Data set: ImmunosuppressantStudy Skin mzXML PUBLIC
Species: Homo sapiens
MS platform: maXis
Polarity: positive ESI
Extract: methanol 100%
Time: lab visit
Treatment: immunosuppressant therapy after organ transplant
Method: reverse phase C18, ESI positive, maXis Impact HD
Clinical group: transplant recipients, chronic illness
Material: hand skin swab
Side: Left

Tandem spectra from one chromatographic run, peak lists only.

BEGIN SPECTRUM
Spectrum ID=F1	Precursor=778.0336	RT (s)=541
    Peak m/z            I
=========================
     778.033          100
     698.487           24
     157.121           19
     698.991           18
     429.282           14
     775.537           13
     699.486           11
     158.125           11
     411.275           10
     123.040           10
     487.323            9
     776.532            8
     309.279            8
     774.589            7
     235.136            7
     173.157            7
     295.192            6
     678.523            6
     691.011            6
     774.533            6
     585.379            5
     215.168            5
     353.225            5
     371.237            5
     774.992            5
     186.123            5
     232.204            5
     161.093            5
     419.273            5
     389.238            5
     553.867            5
END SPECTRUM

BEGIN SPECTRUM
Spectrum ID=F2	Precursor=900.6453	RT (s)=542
    Peak m/z            I
=========================
     175.133          100
     117.091           98
     233.173           58
     679.456           35
     389.254           27
     621.413           25
     447.281           25
     563.375           24
     313.198           24
     900.634           24
     331.220           22
     505.335           21
     738.499           19
     737.503           19
     898.708           19
     899.145           18
     897.655           18
      99.082           17
     622.428           16
     461.246           15
     115.114           15
     177.139           15
     698.483           14
     680.468           14
     351.219           13
     851.562           13
     231.159           13
     234.181           13
     617.419           13
     255.158           13
     425.314           13
     429.279           13
     174.155           12
     390.248           12
     673.477           12
     293.232           12
END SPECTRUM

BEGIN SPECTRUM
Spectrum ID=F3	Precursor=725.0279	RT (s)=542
    Peak m/z            I
=========================
     173.154          100
     117.091           49
     115.110           31
     698.487           28
     231.194           25
     457.251           22
     118.093           20
      99.079           18
     445.311           18
     174.154           17
     347.274           17
     469.256           17
     543.389           17
     255.223           16
     389.253           16
     469.291           16
     381.205           15
     429.295           15
     175.126           15
     295.131           15
     179.110           14
     619.473           14
     698.979           14
     722.537           14
     171.134           14
     307.251           14
     485.341           14
     659.511           14
     134.111           13
     371.246           13
     487.325           13
END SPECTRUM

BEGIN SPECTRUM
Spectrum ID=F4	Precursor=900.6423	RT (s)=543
    Peak m/z            I
=========================
     175.131          100
     117.090           55
     447.293           48
     621.417           45
     679.461           43
     233.171           33
     737.498           33
     563.382           32
     108.086           31
     698.465           30
     349.254           27
     371.241           27
     389.252           26
     900.636           25
     173.156           25
     853.580           25
     425.301           24
     203.125           23
     545.359           22
     898.655           22
     331.207           22
     680.460           22
     897.612           22
     165.168           21
     133.088           20
     261.149           20
     898.582           20
     244.164           20
     313.204           20
     796.551           19
     429.281           19
     115.073           18
     505.342           18
     604.412           18
     856.606           18
     545.421           17
END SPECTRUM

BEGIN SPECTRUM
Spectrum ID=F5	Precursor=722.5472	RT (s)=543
    Peak m/z            I
=========================
     173.153          100
     117.090           55
     231.193           47
     283.260           41
     115.111           30
     233.175           24
     175.133           18
     429.279           17
     369.261           17
     720.556           17
     719.515           15
      87.045           14
     411.360           14
     387.259           13
     289.233           13
     291.217           13
     115.075           12
     174.152           11
     720.509           11
     621.454           10
     290.236           10
     255.151           10
     284.267            9
     371.239            9
     504.360            9
     255.228            9
     329.227            9
     651.456            9
     311.220            8
     561.397            8
     619.439            8
     203.133            8
END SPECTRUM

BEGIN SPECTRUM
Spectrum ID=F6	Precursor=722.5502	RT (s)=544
    Peak m/z            I
=========================
     173.153          100
     117.091           53
     231.195           35
     115.112           29
     233.174           24
     175.132           18
     174.157           13
     311.217           13
     371.238           12
     289.237           12
     719.500           12
     387.266           12
     283.261           11
     369.261           11
     445.311            9
     101.095            9
     679.469            8
     159.137            8
     347.283            8
     543.381            8
     601.429            7
     485.340            7
     427.300            7
     429.282            6
     487.324            6
     291.215            6
     503.360            6
     234.176            6
     157.124            5
     348.284            5
     185.136            5
     482.370            5
     115.075            5
END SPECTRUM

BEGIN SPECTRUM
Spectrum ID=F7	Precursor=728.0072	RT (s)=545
    Peak m/z            I
=========================
     728.008          100
     173.153           15
     115.112            5
     231.195            5
     371.237            4
     429.282            4
     311.221            3
     369.262            2
     214.154            2
     117.089            2
     487.323            2
     543.383            2
     725.583            2
     370.264            2
     174.156            2
     387.273            1
     255.158            1
     427.302            1
     561.394            1
     679.459            1
     233.172            1
     430.285            1
     503.350            1
     445.311            1
     347.277            1
     175.133            1
END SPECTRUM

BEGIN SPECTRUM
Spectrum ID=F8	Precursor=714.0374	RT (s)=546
    Peak m/z            I
=========================
     173.153          100
     117.090           53
     115.111           49
     371.241           24
     369.257           22
     231.195           22
     233.174           20
     429.280           16
     175.131           16
     233.111           13
     387.270           12
     174.158           12
     232.197           11
     311.216           10
     289.238            9
     487.320            9
     291.214            8
     349.257            8
     347.277            8
     543.381            8
     313.194            7
     644.422            7
     603.406            7
     427.301            6
     329.229            6
     139.075            6
     159.141            6
     660.476            6
     255.156            6
     118.094            6
     545.371            6
     711.528            6
     249.201            6
     677.478            6
     115.073            6
     446.314            5
END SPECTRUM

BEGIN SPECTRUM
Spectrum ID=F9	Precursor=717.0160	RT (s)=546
    Peak m/z            I
=========================
     173.153          100
     115.111           31
     233.174           24
     231.194           24
     117.090           20
     175.133           20
     371.237           15
     369.261           14
     429.283           12
     311.218           10
     427.304            9
     487.322            9
     174.155            9
     255.155            9
     387.270            8
     659.466            8
     115.076            8
     313.196            8
     715.511            8
     291.214            7
     445.312            7
     543.384            7
     545.366            7
     372.238            6
     307.247            6
     485.342            6
     283.262            5
     430.289            5
     601.433            5
     159.135            5
     116.113            5
     561.396            5
     677.490            5
     349.262            5
     232.199            4
     289.234            4
END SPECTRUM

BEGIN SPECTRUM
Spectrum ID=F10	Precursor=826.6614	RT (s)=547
    Peak m/z            I
=========================
     283.263          100
     255.230           60
     826.660           29
     329.153           20
     269.246           19
     284.264           16
     823.560           15
     728.498           13
     291.160           12
     728.008           12
     727.496           11
     823.247           11
     133.084           10
     241.192           10
     256.233           10
     265.280           10
     629.422           10
     572.359            9
     107.087            9
     686.404            9
      95.086            9
     357.213            9
     455.260            9
     166.104            9
     168.039            9
     279.131            9
     297.134            9
     325.128            9
     390.197            9
     145.095            8
     167.098            8
     271.114            8
     417.324            8
     637.482            8
     155.185            8
     157.087            8
END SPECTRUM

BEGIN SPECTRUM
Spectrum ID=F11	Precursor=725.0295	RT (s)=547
    Peak m/z            I
=========================
     173.153          100
     231.195           41
     115.112           40
     117.091           31
     233.175           18
     429.281           14
     185.134           14
     371.239           14
     214.155           14
     175.132           13
     369.260           11
     174.157           11
     487.323            9
     289.235            8
     311.219            7
     387.273            7
     445.312            7
     601.427            6
     485.344            6
     427.301            6
     543.384            5
     347.276            5
     232.199            5
     255.156            5
     545.364            5
     116.115            4
     291.216            4
     503.355            4
     243.176            4
     679.458            4
     313.198            4
END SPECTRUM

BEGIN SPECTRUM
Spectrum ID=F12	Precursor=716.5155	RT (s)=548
    Peak m/z            I
=========================
     173.153          100
     117.091           53
     115.112           39
     231.194           37
     371.238           32
     233.175           27
     429.281           25
     387.269           18
     174.156           16
     311.217           16
     175.133           14
     485.343           12
     369.261           11
     601.426           11
     427.302           11
     487.321           11
     503.357           10
     619.441            9
     313.198            9
     430.284            9
     445.311            8
     543.384            8
     255.155            8
     561.405            7
     486.352            7
     713.532            6
     659.470            6
     289.237            6
     101.098            6
     232.200            5
     234.180            5
     157.122            5
     116.113            5
     677.479            5
     617.419            5
     389.244            4
END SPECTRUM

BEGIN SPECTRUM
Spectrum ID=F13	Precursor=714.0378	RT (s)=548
    Peak m/z            I
=========================
     173.153          100
     117.090           40
     233.175           36
     115.111           30
     231.195           27
     175.131           20
     174.156           16
     371.238           13
     369.260           12
     429.280           12
     543.383           11
     487.321            8
     427.303            8
     485.345            8
     255.158            7
     311.220            6
     118.095            6
     387.271            6
     561.390            6
     601.433            6
     545.362            5
     289.235            5
     347.276            5
     445.315            5
     503.352            5
     157.120            5
     291.216            4
     559.387            4
     407.294            4
     249.209            4
     116.116            4
     617.416            4
     115.077            4
     349.253            4
     232.197            4
     329.229            4
END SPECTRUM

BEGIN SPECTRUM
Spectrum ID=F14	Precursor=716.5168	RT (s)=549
    Peak m/z            I
=========================
     173.153          100
     115.111           46
     117.091           34
     231.195           31
     233.173           23
     174.155           22
     371.240           19
     429.281           18
     175.132           15
     311.218           15
     369.262           13
     445.313           10
     115.075           10
     487.326            9
     427.306            8
     387.272            8
     601.430            8
     485.344            7
     543.385            7
     313.196            7
     232.199            6
     545.367            5
     716.509            5
     101.097            5
     289.238            5
     347.281            5
     370.265            5
     659.472            5
     255.156            4
     714.542            4
     430.283            4
     561.394            4
     503.355            4
     234.179            4
     118.097            4
END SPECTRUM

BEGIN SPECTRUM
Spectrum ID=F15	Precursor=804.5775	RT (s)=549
    Peak m/z            I
=========================
     157.122          100
     233.177           40
     727.507           35
     215.166           32
     115.075           32
     117.090           30
     371.241           26
     728.017           24
      99.080           22
     429.282           21
     158.127           19
     173.151           18
     801.546           17
     487.327           15
     801.598           15
     178.123           15
     349.256           15
     175.133           13
     206.136           13
     545.369           13
     372.237           12
     760.530           12
     391.241           12
     411.271           12
     331.250           11
     353.230           11
     802.558           11
     469.316           11
     216.172           11
     292.216           10
     786.031           10
     802.193           10
     309.223            9
     630.483            9
END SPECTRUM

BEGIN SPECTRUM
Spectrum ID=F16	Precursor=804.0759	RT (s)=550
    Peak m/z            I
=========================
     157.122          100
     215.164           36
     175.131           34
      99.081           33
     801.569           32
     115.074           31
     727.500           30
     728.017           24
     255.155           22
     233.173           21
     728.507           21
     273.209           21
     527.357           20
     429.285           18
     802.553           17
      97.065           16
     117.088           16
     430.282           15
     800.575           13
     209.077           13
     603.410           12
     717.485           12
     206.137           12
     216.166           12
     264.185           11
     235.131           11
     469.326           11
     719.498           11
     265.144           11
     331.212           11
     158.126           11
     369.259           11
     487.324           11
END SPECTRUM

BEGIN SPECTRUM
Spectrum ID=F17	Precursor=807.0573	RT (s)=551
    Peak m/z            I
=========================
     807.055          100
     727.511           38
     157.121           31
     728.013           28
     728.515           19
     281.251           13
     429.284           12
     645.448            9
     206.139            9
     269.249            8
     803.629            8
     527.358            8
     117.091            8
     215.166            7
     804.510            7
     115.080            7
     469.315            7
     233.172            7
      99.082            6
     729.003            6
     805.547            6
     631.458            6
     748.610            6
     603.458            6
     638.479            6
     729.486            6
     643.493            6
     283.263            6
     306.254            6
     371.233            6
     546.361            6
     729.054            6
     769.686            6
     317.203            5
     548.374            5
     487.329            5
END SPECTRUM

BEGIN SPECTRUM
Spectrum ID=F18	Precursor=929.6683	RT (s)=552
    Peak m/z            I
=========================
     175.131          100
     117.091          100
     233.173          100
     255.232           81
     291.217           68
     173.153           61
     447.296           60
     231.197           51
     679.466           42
     854.600           40
     927.661           38
     115.077           37
     389.244           35
     911.625           30
     215.141           29
     349.258           28
     737.499           28
     115.115           27
     621.415           27
     505.335           27
     795.545           26
     563.376           25
     176.134           25
     429.277           25
     535.327           25
     283.257           24
     925.717           24
     255.164           24
     261.170           24
     234.178           23
     241.222           23
     244.168           23
     728.497           23
      97.065           23
     390.272           23
     564.382           22
END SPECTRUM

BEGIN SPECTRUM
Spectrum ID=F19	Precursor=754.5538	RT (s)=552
    Peak m/z            I
=========================
     173.155          100
     115.111           83
     175.134           46
     231.196           41
     751.606           40
     115.075           36
     429.284           35
     369.261           30
     233.173           29
     371.243           26
     117.090           22
     227.199           21
     427.303           21
     622.413           21
     101.095           20
     157.121           20
     501.277           20
     727.504           20
     470.291           19
     485.317           19
     228.199           18
     601.411           18
     174.157           18
     559.381           18
     563.372           18
     503.357           17
     473.296           17
     185.141           16
     728.525           16
     232.200           15
     750.613           15
     561.392           14
     603.410           14
END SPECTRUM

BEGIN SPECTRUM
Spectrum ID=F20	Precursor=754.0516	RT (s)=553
    Peak m/z            I
=========================
     173.154          100
     115.111           38
     231.196           28
     227.200           27
     117.091           24
     429.285           20
     175.134           14
     487.317           14
     485.347           13
     371.239           13
     174.158           13
     233.175           12
     232.197           12
     311.217           11
     445.311           10
     313.198           10
     387.272           10
     255.157           10
     369.263            9
     751.606            9
     159.138            9
     115.075            8
     289.241            8
     737.511            8
     675.473            7
     214.158            7
     430.278            7
     561.398            6
END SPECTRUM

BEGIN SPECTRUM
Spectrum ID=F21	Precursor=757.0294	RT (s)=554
    Peak m/z            I
=========================
     757.031          100
     173.154           14
     231.195            8
     115.112            7
     429.281            6
     117.090            5
     371.239            5
     445.314            4
     369.259            4
     487.328            3
     545.366            3
     174.157            3
     232.198            2
     728.016            2
     233.177            2
     372.246            2
     313.198            2
     175.134            2
     727.514            2
     311.218            2
     619.435            2
     737.499            2
     289.235            2
     755.506            2
     264.179            2
     754.556            2
END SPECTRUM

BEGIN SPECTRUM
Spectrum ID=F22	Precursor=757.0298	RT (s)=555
    Peak m/z            I
=========================
     757.030          100
     173.153           14
     231.196            6
     115.111            5
     429.282            3
     117.090            3
     371.241            3
     214.155            2
     369.260            2
     174.158            2
     185.134            2
     485.349            2
     311.217            2
     243.175            2
     487.324            2
     232.196            2
     445.316            2
     601.424            2
     543.388            1
     387.271            1
     233.175            1
     255.156            1
     503.355            1
     659.470            1
     289.236            1
     427.300            1
     446.321            1
     737.498            1
END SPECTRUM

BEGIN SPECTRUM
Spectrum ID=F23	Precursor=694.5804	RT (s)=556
    Peak m/z            I
=========================
     283.263          100
     255.232           39
     284.266           24
     692.512           18
     256.230           16
     227.200           15
     694.577           14
     359.227           12
     207.103           11
     228.196           11
     269.249           11
     223.130           10
     377.230           10
     183.105           10
     199.169           10
     233.170           10
     167.108           10
     311.290           10
     690.968           10
     151.111            9
     229.125            9
     691.472            9
     513.013            9
     402.217            8
     141.084            8
     207.132            8
     295.146            7
     529.022            7
     270.250            7
     280.264            7
     302.322            7
     653.450            7
     135.116            7
     147.116            7
     279.238            7
     383.341            7
END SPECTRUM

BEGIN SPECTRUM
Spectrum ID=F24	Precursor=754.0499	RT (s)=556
    Peak m/z            I
=========================
     173.153          100
     115.111           47
     231.195           36
     117.091           21
     371.240           16
     233.174           15
     429.282           15
     214.155           13
     175.132           12
     289.236           12
     185.133            9
     174.156            9
     369.260            9
     311.219            8
     487.323            7
     347.278            6
     387.270            6
     427.301            6
     232.197            6
     445.312            6
     115.074            5
     485.341            5
     543.387            5
     243.175            5
     503.354            4
     737.503            4
     430.284            4
     116.116            4
     234.176            4
     601.429            4
END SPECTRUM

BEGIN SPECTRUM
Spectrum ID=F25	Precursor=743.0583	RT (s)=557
    Peak m/z            I
=========================
     173.153          100
     117.090           44
     115.112           37
     233.175           27
     231.194           25
     371.241           23
     175.134           22
     174.156           18
     429.282           17
     115.074           17
     741.530           15
     255.155           11
     232.200           10
     401.230            9
     289.236            9
     485.288            9
     445.257            8
     387.269            8
     311.220            8
     157.121            8
     249.203            8
     367.268            7
     427.301            7
     369.262            7
     485.346            7
     486.291            7
     617.441            7
     487.322            6
     601.434            6
     309.277            6
     561.396            6
     486.407            6
     329.152            6
     543.387            6
      87.044            5
     231.151            5
END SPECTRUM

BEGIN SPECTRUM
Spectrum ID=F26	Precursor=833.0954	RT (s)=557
    Peak m/z            I
=========================
     157.122          100
     215.164           32
     429.284           24
     371.240           22
     175.130           21
     469.310           20
     291.213           19
     233.174           19
     115.075           18
     117.091           17
     487.327           16
     309.271           14
     831.594           14
     757.526           12
     756.528           11
     177.118           11
     273.205           10
     234.173           10
     235.166           10
     313.189            9
     411.270            9
     603.413            9
     353.225            9
     354.237            9
     757.032            9
     830.564            9
     527.357            8
     331.252            8
     410.280            8
     116.076            8
     545.364            8
END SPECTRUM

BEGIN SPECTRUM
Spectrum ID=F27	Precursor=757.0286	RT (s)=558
    Peak m/z            I
=========================
     757.029          100
     173.153            8
     115.112            4
     231.195            3
     214.154            2
     429.281            2
     117.091            2
     371.239            2
     185.134            2
     311.218            1
     369.261            1
     487.323            1
     174.157            1
     243.174            1
     445.314            1
     543.386            1
     289.236            1
     387.271            1
     737.494            1
     233.175            1
     503.352            1
     255.157            1
END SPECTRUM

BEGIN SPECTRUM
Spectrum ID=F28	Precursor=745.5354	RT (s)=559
    Peak m/z            I
=========================
     173.153          100
     117.090           44
     115.112           27
     231.195           22
     233.173           18
     371.242           18
     429.281           18
     174.157           14
     311.219           13
     175.132           11
     309.277           10
     369.258            9
     487.323            9
     445.313            8
     485.345            8
     255.156            8
     427.303            7
     561.397            7
     347.279            7
     289.236            7
     387.269            6
     601.430            6
     543.389            5
     291.213            5
     545.364            5
     372.239            5
     745.526            5
     159.138            4
     717.511            4
     313.197            4
     430.296            4
     617.423            4
     677.478            4
     743.543            4
     443.292            4
     503.356            4
END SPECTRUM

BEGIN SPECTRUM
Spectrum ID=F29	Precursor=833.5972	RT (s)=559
    Peak m/z            I
=========================
     157.122          100
     756.525           35
     215.162           31
     175.132           28
     117.090           17
     831.600           16
     757.025           16
     233.174           14
     158.128           13
     429.280           13
     206.138           12
     273.202           11
     371.238           11
     331.243           11
     469.310           10
      99.080           10
     115.075            9
     173.155            9
     488.334            9
     295.187            8
     116.079            8
     216.168            8
     661.447            8
     701.494            8
     239.131            8
     251.182            7
     482.375            7
     545.370            7
     814.546            6
     487.325            6
     322.223            6
     813.597            6
     389.288            6
     509.324            6
     503.360            6
END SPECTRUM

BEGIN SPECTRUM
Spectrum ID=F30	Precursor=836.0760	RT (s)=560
    Peak m/z            I
=========================
     836.075          100
     157.122           39
     756.526           39
     757.028           28
     757.532           25
     215.164           20
     756.449            9
     527.353            8
     832.601            8
     371.235            8
     206.139            8
     833.598            8
     834.095            7
     754.555            7
     255.155            6
     487.369            6
     199.150            6
     487.327            5
     233.173            5
     430.287            5
     411.277            5
     757.660            5
     235.173            5
     295.184            5
     346.252            5
     525.347            5
     543.330            5
     817.594            5
     283.265            4
END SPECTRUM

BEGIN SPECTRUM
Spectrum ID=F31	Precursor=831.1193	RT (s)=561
    Peak m/z            I
=========================
     157.121          100
     829.589           40
     215.164           25
     233.176           22
     273.206           22
     828.604           17
     177.115           16
     216.167           15
     757.021           15
     117.092           14
     757.519           13
     353.233           13
     173.119           13
     281.247           13
     546.365           12
      99.081           12
     175.131           12
     115.075           12
     291.222           12
     429.280           12
     159.136           12
     828.561           12
     282.250           11
     756.521           11
     487.317           11
     331.246           10
     347.181           10
     261.149           10
     827.611           10
     559.524            9
     411.268            9
     517.274            9
     234.177            9
     827.552            9
     309.277            8
     335.179            8
END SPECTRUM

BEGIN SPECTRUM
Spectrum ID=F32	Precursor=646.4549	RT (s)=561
    Peak m/z            I
=========================
     361.230          100
     233.175           87
     175.133           87
     563.377           82
     458.304           73
     621.413           68
     117.088           66
     409.271           65
     389.247           63
     390.260           63
     371.235           58
     351.228           56
     331.213           55
     322.198           49
     505.337           49
     643.477           48
     115.074           47
     447.289           47
     186.125           46
     283.270           46
     217.173           45
     487.323           45
     437.298           42
      99.082           40
     163.005           40
     333.206           39
     380.246           38
     644.463           38
END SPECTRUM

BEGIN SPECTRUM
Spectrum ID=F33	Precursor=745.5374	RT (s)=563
    Peak m/z            I
=========================
     173.154          100
     309.279           74
     745.528           49
     115.111           41
     174.157           40
     117.091           29
     429.282           28
     175.132           25
     742.542           25
     231.195           24
     743.562           21
     387.267           20
     310.283           19
     139.076           17
     369.265           17
     311.217           17
     601.425           17
     743.531           16
     371.243           16
     233.173           15
     659.473           15
     487.322           14
     734.518           14
     160.142           14
     359.212           14
     503.402           14
     430.285           13
     511.402           13
     660.479           12
     397.375           12
     485.349           12
     523.385           12
     503.359           11
     283.115           11
     301.135           11
     445.309           11
END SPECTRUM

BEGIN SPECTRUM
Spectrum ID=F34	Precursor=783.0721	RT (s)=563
    Peak m/z            I
=========================
     173.153          100
     117.091           51
     231.195           46
     115.111           45
     311.219           29
     174.157           25
     175.132           22
     371.240           20
     214.155           17
     487.318           15
     369.254           14
     756.544           14
     289.241           12
     445.308           12
     429.284           12
     233.177           11
     427.302           11
     281.249           11
     737.496           10
     157.124           10
     372.242           10
     757.028           10
     783.067           10
     501.287           10
     387.275           10
     213.107           10
     243.174           10
     679.462           10
     232.197            9
END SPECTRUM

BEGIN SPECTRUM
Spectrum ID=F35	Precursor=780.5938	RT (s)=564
    Peak m/z            I
=========================
     173.155          100
     231.195           47
     233.174           43
     115.110           39
     117.090           25
     175.132           24
     777.569           23
      99.080           17
     289.237           15
     347.278           13
     778.579           12
     543.387           12
     115.075           12
     427.301           12
     159.137           12
     371.239           12
     291.219           11
     429.286           10
     503.351           10
     272.203           10
     297.276            9
     369.258            9
     485.337            9
     619.434            9
     174.156            9
     227.128            9
     311.217            9
     361.207            9
     333.201            8
     109.068            8
     249.204            8
     307.247            8
     176.137            8
     185.135            8
END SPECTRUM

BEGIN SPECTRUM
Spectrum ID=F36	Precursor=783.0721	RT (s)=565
    Peak m/z            I
=========================
     173.153          100
     115.111           45
     231.196           42
     117.091           31
     233.175           22
     429.280           16
     174.157           16
     175.132           15
     289.235           15
     371.243           14
     281.247           14
     369.260           13
     185.134           12
     487.323           12
     311.220           11
     214.156           10
     291.214           10
     485.345           10
     243.177            9
     349.258            9
     445.313            8
     175.159            8
     232.199            8
     387.269            7
     249.203            7
     234.176            7
     543.387            6
     619.433            6
     503.357            6
     486.345            6
     427.302            6
END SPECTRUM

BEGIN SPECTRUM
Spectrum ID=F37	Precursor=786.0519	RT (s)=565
    Peak m/z            I
=========================
     786.052          100
     173.153           15
     115.111            8
     231.196            6
     214.154            5
     429.282            4
     371.241            4
     185.133            4
     369.263            3
     174.158            3
     117.091            3
     311.219            3
     289.236            3
     783.558            3
     243.175            3
     445.312            2
     487.320            2
     501.280            2
     255.155            2
     233.174            2
     272.199            2
     486.349            2
     601.429            2
     281.244            2
     232.199            2
     427.305            2
     545.368            2
     784.533            2
END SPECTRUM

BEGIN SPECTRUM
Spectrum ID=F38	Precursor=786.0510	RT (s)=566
    Peak m/z            I
=========================
     786.052          100
     173.153           12
     231.196            5
     115.112            5
     429.282            4
     117.092            3
     371.240            3
     214.156            3
     311.219            2
     185.135            2
     369.259            2
     174.158            2
     487.325            1
     289.236            1
     485.344            1
     543.384            1
     233.175            1
     387.269            1
     783.573            1
     243.174            1
     545.368            1
     427.302            1
     659.467            1
     445.312            1
END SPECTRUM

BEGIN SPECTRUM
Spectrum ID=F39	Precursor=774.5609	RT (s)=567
    Peak m/z            I
=========================
     173.154          100
     117.090           45
     115.112           35
     231.196           33
     175.133           26
     371.236           24
     429.284           23
     233.173           20
     774.564           16
     487.322           16
     771.535           15
     347.281           15
     427.307           14
     485.338           14
     430.286           12
     445.309           12
     543.387           11
     176.135           11
     717.510           11
     249.109           10
     251.182           10
     735.512           10
     309.278           10
     365.299           10
     562.400           10
     174.155           10
     489.326           10
     232.199            9
     311.215            9
     313.196            9
     601.433            9
     424.325            9
     772.596            9
      99.081            9
     771.589            9
     289.140            9
END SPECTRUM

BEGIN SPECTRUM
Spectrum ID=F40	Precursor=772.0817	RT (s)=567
    Peak m/z            I
=========================
     173.153          100
     117.091           41
     115.111           34
     233.175           32
     231.196           28
     429.283           20
     175.131           17
     371.242           17
     174.159           15
     311.219           15
     255.156           12
     387.275           12
     770.555           10
     118.093           10
     262.255           10
     485.280           10
     369.259           10
     116.116            9
     349.256            9
     769.561            9
     250.258            9
     291.218            9
     115.077            8
     285.177            8
     176.133            8
     423.343            7
     427.299            7
     125.092            7
     175.090            7
     445.313            7
     101.095            7
     769.661            7
     263.251            7
     543.381            7
     487.320            6
     601.430            6
END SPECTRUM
